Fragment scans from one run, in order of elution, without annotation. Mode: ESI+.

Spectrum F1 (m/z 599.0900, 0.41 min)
mass/charge,Relative
66.057,3
198.968,4
216.978,84
331.010,4
335.006,100
449.207,4
467.048,21

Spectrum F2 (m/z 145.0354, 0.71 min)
mass/charge,Relative
72.081,14
84.960,10
86.006,4
97.008,6
104.009,4
112.112,5
121.966,18
122.019,100

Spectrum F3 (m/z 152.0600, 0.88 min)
mass/charge,Relative
63.999,2
70.942,6
71.985,3
92.900,4
111.968,22
152.057,100

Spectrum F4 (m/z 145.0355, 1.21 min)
mass/charge,Relative
62.930,3
72.081,6
84.960,14
97.008,7
104.009,4
121.966,14
122.019,100
145.036,3

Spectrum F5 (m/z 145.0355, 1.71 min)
mass/charge,Relative
84.960,13
97.008,6
104.009,4
121.966,11
122.019,100

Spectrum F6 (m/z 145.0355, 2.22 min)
mass/charge,Relative
62.930,3
84.960,14
97.008,6
103.956,2
104.009,5
121.966,21
122.019,100

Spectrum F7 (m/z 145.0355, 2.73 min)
mass/charge,Relative
62.930,2
84.960,11
97.008,6
104.009,6
121.966,11
122.019,100
145.035,3

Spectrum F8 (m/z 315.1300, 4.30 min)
mass/charge,Relative
68.021,4
221.090,6
227.118,90
240.090,9
255.114,100
256.119,7
269.129,39
287.139,28
297.123,89

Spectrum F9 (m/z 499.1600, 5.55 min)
mass/charge,Relative
56.965,7
98.976,64
116.986,10
124.991,44
143.002,100
161.013,31
185.013,50
251.059,20
259.064,11
277.074,21
295.086,7
453.167,7
471.169,27
499.165,51

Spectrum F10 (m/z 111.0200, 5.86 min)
mass/charge,Relative
70.942,6
77.999,5
78.999,4
87.004,20
88.004,100
89.002,23
97.010,34
98.007,6

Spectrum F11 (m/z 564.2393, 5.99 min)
mass/charge,Relative
100.130,4
154.942,18
172.953,5
192.957,4
210.969,19
228.978,8
367.195,31
497.515,4
503.187,100
504.191,8

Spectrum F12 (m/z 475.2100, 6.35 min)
mass/charge,Relative
136.931,36
154.942,47
172.952,27
192.958,6
210.968,36
228.979,20
246.988,4
310.990,3
321.210,20
339.222,16
371.057,4
415.193,4
457.204,18
475.214,100

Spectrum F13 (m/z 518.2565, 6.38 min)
mass/charge,Relative
104.107,100
137.959,7
146.982,15
349.995,8
459.249,17
475.214,16

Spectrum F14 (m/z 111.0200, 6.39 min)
mass/charge,Relative
77.999,3
78.999,5
87.004,11
88.004,100
89.002,22
97.010,31
98.007,6

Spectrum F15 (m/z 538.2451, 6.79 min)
mass/charge,Relative
57.071,4
71.086,4
213.941,28
215.957,67
228.941,7
269.969,7
271.983,100

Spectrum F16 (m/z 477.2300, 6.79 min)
mass/charge,Relative
50.973,5
79.961,6
136.932,37
154.942,52
172.953,68
190.230,7
192.957,9
210.969,43
228.979,34
423.809,7
459.216,15
477.230,100

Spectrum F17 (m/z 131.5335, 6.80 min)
mass/charge,Relative
71.930,3
72.938,6
78.999,5
87.004,4
88.004,100
89.002,22
89.940,4
97.010,32
98.007,8
107.951,4
113.964,4
115.964,19
116.972,7
117.960,4

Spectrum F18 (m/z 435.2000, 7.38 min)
mass/charge,Relative
140.985,31
157.016,34
165.021,15
183.032,14
185.011,12
189.006,12
191.037,11
195.031,10
229.001,14
243.017,38
245.032,28
257.031,33
285.063,25
435.204,100

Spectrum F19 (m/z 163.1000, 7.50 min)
mass/charge,Relative
71.941,7
72.937,25
80.930,7
90.948,6
100.024,6
105.034,2
112.967,18
113.964,100
121.957,11
122.072,3
131.974,28
140.973,10
154.990,3
163.098,37

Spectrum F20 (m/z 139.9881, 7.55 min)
mass/charge,Relative
57.935,17
74.097,4
98.961,10
116.972,100
139.988,5

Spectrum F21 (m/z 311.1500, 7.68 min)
mass/charge,Relative
109.101,7
131.000,32
143.001,23
153.021,8
170.995,23
171.032,12
174.990,69
181.052,10
185.011,41
189.006,100
199.027,31
203.021,38
246.976,9
293.227,29

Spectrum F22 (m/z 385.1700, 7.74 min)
mass/charge,Relative
140.985,40
157.016,15
170.995,38
174.990,41
185.011,26
186.991,16
189.006,97
197.011,18
203.021,16
209.012,20
211.027,19
215.020,19
223.027,19
385.168,100

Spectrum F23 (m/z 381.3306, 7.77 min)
mass/charge,Relative
129.048,17
130.175,2
145.043,24
217.033,2
342.353,2
381.330,100

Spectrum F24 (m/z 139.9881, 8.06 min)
mass/charge,Relative
57.935,18
74.097,6
98.961,10
116.972,100
139.988,5

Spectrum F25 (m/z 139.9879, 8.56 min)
mass/charge,Relative
57.935,18
74.097,11
98.961,10
116.972,100
139.988,6

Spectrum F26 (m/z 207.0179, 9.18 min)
mass/charge,Relative
115.964,100
116.972,4
133.975,21
156.991,3
165.114,5
165.991,7
184.002,10

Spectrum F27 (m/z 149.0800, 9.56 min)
mass/charge,Relative
68.050,4
80.050,4
107.060,4
108.056,7
119.841,4
121.028,6
121.076,8
149.082,100

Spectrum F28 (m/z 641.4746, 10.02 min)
mass/charge,Relative
96.950,3
130.087,3
207.094,4
301.177,23
589.202,3
602.575,4
624.452,4
641.476,100

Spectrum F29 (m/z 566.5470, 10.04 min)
mass/charge,Relative
100.869,3
252.269,6
264.269,100
265.273,4
282.279,25
283.281,5
299.306,6
309.327,6
310.310,18
311.313,4
328.337,3
461.694,3
463.542,3
558.041,4

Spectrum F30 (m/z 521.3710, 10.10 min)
mass/charge,Relative
57.071,6
177.055,23
273.329,4
346.759,4
425.759,4
480.346,100
481.349,23

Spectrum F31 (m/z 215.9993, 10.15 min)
mass/charge,Relative
60.921,5
87.977,100
173.989,43

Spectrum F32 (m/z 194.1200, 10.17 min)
mass/charge,Relative
58.066,14
87.977,7
135.044,56
168.170,4
172.197,4
194.117,100

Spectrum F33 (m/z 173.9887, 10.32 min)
mass/charge,Relative
118.967,43
132.081,100
144.080,22
150.045,23

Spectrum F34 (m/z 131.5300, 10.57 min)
mass/charge,Relative
57.935,2
62.930,16
78.999,3
88.004,100
89.002,20
97.010,38
98.007,8
115.964,15
116.972,7
117.960,3
121.966,12

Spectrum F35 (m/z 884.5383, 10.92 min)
mass/charge,Relative
51.955,5
87.977,43
104.079,6
173.989,100
215.999,43
319.232,7
499.309,7
658.701,7

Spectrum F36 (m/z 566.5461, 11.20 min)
mass/charge,Relative
64.012,5
264.268,100
281.294,8
282.279,47
283.281,6
299.303,7
310.309,40
311.314,10
407.704,7
442.137,7

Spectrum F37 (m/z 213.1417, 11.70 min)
mass/charge,Relative
55.055,4
81.019,4
129.049,24
131.076,5
145.043,34
159.020,5
170.192,5
194.818,5
195.132,10
197.111,10
213.142,100

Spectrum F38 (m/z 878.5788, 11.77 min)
mass/charge,Relative
81.070,4
86.097,49
90.977,7
95.085,4
97.101,5
146.982,79
158.964,4
184.073,100
312.209,4

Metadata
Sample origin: Mus musculus
Acquired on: Q Exactive
Study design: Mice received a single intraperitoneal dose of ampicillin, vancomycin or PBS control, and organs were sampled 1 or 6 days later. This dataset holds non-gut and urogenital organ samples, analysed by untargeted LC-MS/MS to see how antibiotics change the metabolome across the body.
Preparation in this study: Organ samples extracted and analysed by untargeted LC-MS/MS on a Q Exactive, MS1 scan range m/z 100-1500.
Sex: female
Material: brain
Dataset: ABX 3D Mouse Plates 22-28
Repository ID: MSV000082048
